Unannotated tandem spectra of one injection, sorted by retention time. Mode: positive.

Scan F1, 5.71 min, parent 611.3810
126.0901:34
180.1007:482
181.1052:71
194.1167:999
195.1203:133
255.2061:27
305.1833:27
319.2037:54

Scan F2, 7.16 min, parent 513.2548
115.0744:112
238.1024:32
276.1163:25
292.1529:28
320.1445:278
321.1486:57
346.1234:27
351.1624:21
352.1702:393
353.1726:118
378.1479:23
394.2169:999
395.2204:282
396.2215:36
420.1977:315
421.2001:98
513.2548:31

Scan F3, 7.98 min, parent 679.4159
677.4232:50
679.4215:999

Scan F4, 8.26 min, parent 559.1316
113.0558:45
197.0802:50
559.1335:999

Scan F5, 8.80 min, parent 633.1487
209.0785:25
224.0645:23
251.1274:24
285.0029:27
300.0596:28
327.1778:26
355.0668:43
356.0657:33
357.0682:75
373.0972:29
633.1486:999

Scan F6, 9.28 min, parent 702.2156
123.0404:137
137.0577:116
184.0733:195
223.0621:225
225.0426:197
281.0502:195
285.0087:353
299.0608:631
300.0631:149
341.0166:114
355.0695:999
356.0690:331
357.0681:138
359.0256:396
360.0320:112
361.0255:103
371.1007:298
429.0902:158

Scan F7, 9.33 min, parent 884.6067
123.0391:11
884.6089:999

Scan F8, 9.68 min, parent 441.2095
121.0640:432
123.0395:674
137.0556:669
151.0750:395
164.0810:562
165.0491:353
179.0657:999
181.0804:613
191.0678:418
193.0795:520
195.0981:423
209.0795:697
223.0950:637
237.1073:651
251.0915:362
251.1250:381
351.1778:404
439.2188:753

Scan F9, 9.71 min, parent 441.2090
121.0626:889
123.0386:999
137.0574:457
165.0906:442
177.0854:733
179.0656:618
209.0766:894
211.0932:472
233.1884:381
237.1134:678
249.1096:391
293.1421:517
309.1298:532
351.2097:437
439.2389:432
439.3373:407

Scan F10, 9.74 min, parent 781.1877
123.0411:57
181.0778:67
195.0963:96
197.0763:68
225.0428:72
237.1112:71
255.1214:65
269.1362:58
271.1128:63
281.0524:58
299.0631:71
300.0639:86
301.0580:70
355.0711:80
356.0692:138
357.0635:127
493.2407:80
781.1857:999

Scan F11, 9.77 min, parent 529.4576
123.0393:108
133.0853:84
137.0560:75
181.0828:37
195.0993:40
209.0751:49
251.1523:35
253.0990:49
255.0813:34
267.1179:62
283.1180:49
527.4418:159
529.4574:999

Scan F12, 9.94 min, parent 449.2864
121.0656:44
123.0431:40
186.0853:63
193.1214:41
277.1795:38
391.2137:47
392.2067:44
447.2568:44
447.3058:65
449.2874:999

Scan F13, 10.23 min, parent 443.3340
121.0624:88
123.0395:108
133.0857:57
137.0587:43
165.0880:52
179.0719:59
181.0825:36
193.0824:39
197.0780:68
209.0768:41
221.1158:37
223.0904:43
237.1076:43
255.1223:51
261.1268:39
441.2194:48
441.2461:47
443.3340:999

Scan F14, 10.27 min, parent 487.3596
111.0441:60
121.0619:46
123.0422:135
137.0577:56
181.0819:47
195.0990:45
209.0760:66
487.3615:999

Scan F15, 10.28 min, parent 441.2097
97.0627:231
123.0386:999
137.0556:318
165.0524:306
181.0840:638
193.0846:237
195.0991:320
209.0838:315
233.1893:300
237.1062:638
293.1362:329
295.1522:257
315.1649:260
379.2151:237
441.2090:445

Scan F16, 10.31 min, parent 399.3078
97.0995:47
121.0651:173
123.0429:87
133.0846:53
197.0754:102
209.0764:75
210.0836:46
251.1266:59
255.1235:56
267.1234:42
271.1529:101
399.3067:999

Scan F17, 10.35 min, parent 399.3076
89.0583:47
121.0620:134
123.0402:103
137.0560:59
139.0727:50
193.0819:82
209.0789:58
211.0926:45
255.1227:50
271.1512:53
399.3071:999

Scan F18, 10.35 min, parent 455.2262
123.0398:700
137.0549:999
179.1029:581
181.0809:510
195.1005:570
197.0753:602
209.0816:994
251.0919:489
251.1160:510
267.1193:630
295.1477:614
315.1884:451
453.2492:467

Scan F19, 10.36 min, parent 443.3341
89.0581:37
121.0641:112
123.0415:126
133.0820:39
165.0902:60
179.1022:33
181.0838:48
191.0681:36
195.1004:27
197.0802:54
223.0907:27
235.1291:32
237.1087:33
283.1158:39
311.1513:50
385.1996:28
443.3358:999

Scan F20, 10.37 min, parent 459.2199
114.0630:67
123.0408:109
179.0701:55
181.0846:70
197.0770:91
197.1148:70
209.0768:97
223.0943:64
237.1110:100
255.1227:66
457.3494:999

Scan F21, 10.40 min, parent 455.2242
123.0401:999
137.0582:500
181.0817:526
197.0765:442
207.0985:380
239.1475:477
251.1227:354
265.1028:447
267.1170:354
269.1372:340
453.2108:500
453.2520:729

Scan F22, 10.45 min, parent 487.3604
95.0837:43
121.0625:40
123.0421:81
181.0839:60
209.0763:39
235.0976:39
238.1111:40
255.1186:91
269.1358:41
485.2651:46
487.3618:999

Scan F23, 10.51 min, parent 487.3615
121.0627:62
123.0396:75
123.0849:53
181.0806:43
194.0894:39
209.0791:72
223.0951:60
283.1153:69
487.3597:999

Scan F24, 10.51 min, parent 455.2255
109.0990:418
123.0399:999
137.0579:586
139.0706:374
165.0892:438
181.0840:620
195.1018:502
209.0787:787
209.1086:374
223.0938:674
237.1110:551
267.1152:600
311.1833:374
453.2057:532

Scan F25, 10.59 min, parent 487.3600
123.0393:93
165.0524:45
181.0831:71
193.0845:53
197.0744:80
209.0779:67
223.0929:41
255.1160:73
357.1540:39
487.3612:999

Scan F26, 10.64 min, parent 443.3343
121.0642:64
123.0402:34
165.0878:35
179.0712:36
181.0830:59
209.0752:47
209.1130:44
224.1044:32
233.1905:43
237.1061:40
251.1246:39
255.1198:106
295.1580:34
312.1531:33
315.1810:47
369.1903:37
441.2259:39
443.3332:999

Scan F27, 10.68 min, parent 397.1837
121.0641:999
165.0927:444
181.0794:303
195.0982:311
209.0747:570
237.1054:633
265.1038:315
267.1152:437
291.1523:421
395.2029:381
397.1809:342

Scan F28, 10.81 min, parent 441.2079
123.0417:999
133.0838:415
137.0544:310
147.0802:274
151.0720:332
165.0908:462
181.0853:635
195.0967:303
209.0791:451
223.0905:346
235.1294:303
237.1081:999
251.1225:404
253.1383:498
267.1158:570
277.2218:296
279.1191:393
367.1690:307

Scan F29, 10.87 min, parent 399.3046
121.0614:112
123.0398:106
137.0563:62
165.0912:104
181.0861:84
193.0821:58
237.1094:60
271.1490:79
338.3447:61
397.1750:60
399.3042:999

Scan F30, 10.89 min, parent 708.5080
123.0379:55
209.0761:26
439.1980:175
440.2028:39
495.2613:656
496.2638:225
551.3243:930
552.3262:347
553.3283:49
607.3304:53
607.3876:999
608.3891:426
609.3989:94
663.4510:935
664.4511:464
665.4459:74
687.4714:40
708.5077:221

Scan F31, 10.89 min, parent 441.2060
121.0605:274
123.0404:999
133.0870:294
137.0508:278
177.0839:251
179.0673:320
193.0807:411
195.0974:428
197.0795:343
209.0739:600
211.0905:294
237.1095:457
239.1457:346
251.1272:486
439.2227:353

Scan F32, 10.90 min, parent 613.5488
89.0592:77
123.0411:180
133.0834:104
181.0775:91
221.1096:68
235.0863:64
237.1063:104
237.1440:58
295.1509:62
311.1444:53
323.1384:73
325.1619:58
359.1778:61
415.2512:97
611.2935:77
611.5218:389
613.5499:999

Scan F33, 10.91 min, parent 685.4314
497.2668:7
685.4318:999

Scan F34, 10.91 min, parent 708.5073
383.1387:34
439.2001:132
440.1993:47
495.2619:769
496.2642:235
497.2698:45
551.3247:998
552.3278:297
553.3326:83
607.3876:999
608.3912:387
609.3957:78
663.4493:877
664.4535:454
665.4593:61
708.5055:229

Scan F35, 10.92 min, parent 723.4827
439.2006:50
495.2634:224
496.2661:76
551.3264:268
552.3294:97
553.3344:22
607.3882:265
608.3882:101
663.4510:185
664.4537:93
685.4312:999
686.4353:345
687.4370:37

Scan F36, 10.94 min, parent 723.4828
495.2633:205
496.2656:52
551.3259:200
552.3284:59
607.3879:170
608.3901:74
663.4492:143
664.4559:63
685.4320:999
686.4355:282
687.4410:34

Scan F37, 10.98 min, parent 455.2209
121.0643:285
123.0392:699
137.0535:305
179.1027:231
181.0832:344
193.0802:723
195.0685:258
197.0757:359
209.0743:999
223.0897:537
235.1298:409
237.1090:323
251.0885:237
255.1200:359
279.1237:290
325.1583:240
339.1414:255
453.2045:282

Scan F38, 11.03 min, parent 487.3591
123.0377:38
137.0566:50
179.0668:60
179.1019:44
193.0821:52
197.0749:53
209.0796:91
211.0951:34
237.1075:73
255.1199:46
267.1148:75
281.1331:46
487.3577:999

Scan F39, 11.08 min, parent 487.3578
123.0409:107
181.0841:37
211.0903:38
269.1354:47
271.1128:49
277.1697:43
353.1631:38
487.3582:999

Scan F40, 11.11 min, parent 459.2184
123.0393:154
133.0847:57
181.0801:49
197.0796:61
255.1166:128
265.1401:54
457.3494:999

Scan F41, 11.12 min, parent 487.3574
123.0402:69
181.0807:48
195.0996:51
209.0775:95
268.1175:47
285.1280:40
485.2765:47
487.3580:999

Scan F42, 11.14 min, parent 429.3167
121.0593:54
123.0367:91
193.0773:80
209.0802:121
279.1628:54
281.1295:54
295.1461:56
427.3006:68
429.3171:999

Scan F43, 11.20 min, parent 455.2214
123.0410:698
137.0583:619
191.0654:460
195.0994:634
197.0762:634
265.1031:423
267.1144:412
269.1280:502
295.1491:555
325.1616:539
453.2140:402
455.2179:999

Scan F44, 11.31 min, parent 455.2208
121.0612:371
123.0409:999
137.0542:500
179.0633:417
181.0789:760
193.0778:358
197.0780:500
209.0768:536
251.1225:513
267.1173:500
453.2139:435
455.2246:348

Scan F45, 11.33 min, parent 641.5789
121.0615:57
123.0392:124
195.0925:70
197.0771:77
209.0730:72
211.0928:62
223.0892:50
251.1268:54
267.1156:99
281.1362:55
293.1369:96
311.1134:63
639.3760:58
639.5259:69
641.5818:999

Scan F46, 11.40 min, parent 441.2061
89.0597:365
121.0631:307
123.0372:999
137.0580:358
163.0710:459
179.0624:373
181.0829:459
209.0798:385
211.0973:311
223.0935:338
235.1251:435
237.1103:501
267.1148:408
293.1342:486
441.2105:369

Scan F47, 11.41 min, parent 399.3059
123.0410:84
209.0759:73
223.0925:79
255.1186:62
309.1708:71
397.1773:60
397.2946:53
399.3034:999

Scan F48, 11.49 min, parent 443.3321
123.0406:62
179.1013:28
181.0828:53
193.0833:44
195.0994:53
209.0746:55
237.1095:133
237.1444:44
251.1287:47
255.1160:27
295.1581:27
316.1813:28
443.3310:999

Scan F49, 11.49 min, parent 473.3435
123.0376:44
181.0818:69
197.0770:75
209.0769:52
267.1197:56
341.1565:52
471.3308:45
473.3413:999

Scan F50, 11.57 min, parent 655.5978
137.0536:50
181.0812:50
195.0990:25
209.0789:65
221.1129:27
237.1050:46
239.0892:28
265.1413:26
297.1240:36
311.1482:36
361.2330:25
653.5768:29
655.5982:999

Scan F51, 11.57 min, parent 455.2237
121.0612:423
123.0413:999
139.0693:346
197.0757:435
209.0759:624
223.0935:330
235.1260:439
253.1045:330
453.2381:427

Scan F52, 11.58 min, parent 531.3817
123.0388:142
137.0538:63
165.0501:55
181.0809:89
193.0835:57
195.0996:88
197.0747:64
209.0752:47
251.1328:50
529.2582:68
529.3185:58
531.3822:999

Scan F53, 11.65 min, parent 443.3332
123.0401:104
133.0864:43
165.0504:41
181.0817:53
197.0792:48
221.1220:38
223.0955:37
237.1097:77
255.1207:46
295.1540:54
441.2062:40
443.3331:999

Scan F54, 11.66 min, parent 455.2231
89.0598:279
123.0394:999
151.0346:292
165.0498:388
177.0856:292
181.0796:440
197.0772:325
209.0803:706
237.0982:256
251.1210:276
255.1163:279
267.1172:325
295.1500:306
365.1805:256
455.2266:378

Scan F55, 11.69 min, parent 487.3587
123.0799:46
124.0497:54
181.0836:53
211.0913:40
267.1166:40
487.3577:999

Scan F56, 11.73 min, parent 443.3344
121.0634:66
123.0397:70
197.0758:72
209.0802:34
237.1062:47
389.2953:34
443.3336:999

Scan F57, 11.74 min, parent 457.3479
111.0783:49
125.0195:44
164.0817:46
181.0816:118
183.0659:59
197.0810:118
209.0766:47
255.1153:48
271.1128:55
295.1493:46
311.1479:56
455.2346:59
457.3480:999

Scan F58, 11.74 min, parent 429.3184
123.0396:61
181.0829:65
209.0797:59
267.1223:48
427.2453:62
427.3033:59
429.3163:999

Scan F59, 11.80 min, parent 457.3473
123.0410:153
137.0534:82
177.0852:49
181.0822:76
183.0613:82
193.0844:64
195.1002:75
197.0747:85
209.0800:78
267.1162:54
269.1388:63
457.3498:999

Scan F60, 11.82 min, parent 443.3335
123.0426:39
164.0794:29
197.0765:68
279.1181:38
295.1489:32
441.2401:48
441.3081:33
443.3338:999

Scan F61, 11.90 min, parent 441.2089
89.0573:272
121.0607:299
123.0396:999
163.0725:275
179.0678:282
181.0823:411
183.0668:435
197.0771:415
235.1275:329
237.1089:388
251.1203:435
255.1201:329
267.1174:339
311.1442:398
313.1163:272
439.2232:455
439.2675:279
441.2125:312

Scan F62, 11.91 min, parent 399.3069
121.0637:68
123.0403:140
209.0769:71
237.1095:52
255.1210:99
295.1501:55
399.3058:999

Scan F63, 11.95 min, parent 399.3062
121.0631:90
123.0396:81
137.0535:52
165.0904:59
183.0602:39
195.0958:40
197.0753:40
209.0732:102
237.1086:68
265.1059:39
295.1479:54
397.1814:65
399.3071:999

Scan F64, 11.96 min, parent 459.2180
123.0401:143
137.0563:50
139.0704:50
183.0638:46
197.0776:80
237.1076:45
269.1393:60
457.2376:56
457.3484:999

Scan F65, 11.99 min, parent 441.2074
89.0566:205
121.0600:315
123.0394:999
181.0814:524
195.0983:265
197.0792:417
221.1123:280
223.0939:190
235.1363:222
237.1156:247
251.1247:217
309.1597:350
383.1669:270
439.2333:277

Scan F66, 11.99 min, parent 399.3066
121.0627:63
123.0407:89
177.0880:58
181.0826:39
183.0635:46
193.0781:62
195.0981:50
209.0752:88
211.0945:39
251.0917:55
267.1153:43
283.1142:44
397.1788:37
399.3068:999

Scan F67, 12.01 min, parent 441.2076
123.0410:999
137.0556:467
164.0787:333
181.0816:517
193.0838:459
195.0990:348
197.0769:551
209.0790:620
235.1312:436
237.1097:719
251.0846:337
255.1196:539
267.1176:479
268.1287:341
295.1519:498
311.1480:448
439.2281:325
441.2117:498

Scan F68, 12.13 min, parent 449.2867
90.9736:39
158.9642:103
449.2890:999

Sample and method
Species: Homo sapiens
Mass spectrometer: maXis
Treatment: storage in freezer for 1 month
Material: urine
Title: Urine Storage Study 5.16.22
Repository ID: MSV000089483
